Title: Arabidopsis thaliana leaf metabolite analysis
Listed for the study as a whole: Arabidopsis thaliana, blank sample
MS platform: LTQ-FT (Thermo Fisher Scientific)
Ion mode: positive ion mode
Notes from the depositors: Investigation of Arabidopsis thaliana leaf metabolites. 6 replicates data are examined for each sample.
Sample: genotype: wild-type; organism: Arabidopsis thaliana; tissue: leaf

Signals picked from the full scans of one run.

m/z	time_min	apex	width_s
609.265	0.11	4.2e4	20
609.311	0.14	4.3e3	10
1140.601	0.20	6.9e3	4
819.416	0.24	6.4e3	5
235.180	0.24	5.2e3	5
222.948	0.25	4.9e3	5
810.866	0.28	8.1e3	5
1256.510	0.28	7.3e3	4
609.325	0.28	4.0e3	7
1118.724	0.30	1.2e4	5
609.248	0.31	6.9e3	7
811.390	0.33	1.2e4	8
625.277	0.42	1.1e4	8
1101.645	0.45	3.7e4	38
810.868	0.45	8.5e3	16
1103.651	0.45	6.6e3	11
1124.630	0.45	5.9e3	7
265.955	0.47	2.0e4	4
309.994	0.47	4.4e3	7
311.001	0.49	1.1e4	15
269.949	0.49	7.0e3	8
1121.173	0.56	1.8e4	19
224.945	0.59	5.4e3	9
267.951	0.62	2.2e4	12
608.268	0.64	1.7e4	24
609.251	0.64	6.5e3	15
309.993	0.64	4.3e3	7
626.345	0.66	9.2e3	16
609.265	0.67	4.1e4	9
311.995	0.67	2.7e4	23
570.326	0.67	1.7e4	9
830.393	0.67	1.4e4	7
810.971	0.67	5.6e3	6
1120.673	0.74	1.4e4	9
282.003	0.77	6.6e3	12
625.276	0.78	1.4e4	42
311.001	0.78	1.1e4	6
1103.650	0.81	7.3e3	14
1140.601	0.86	6.4e3	9
953.443	0.95	7.4e3	5
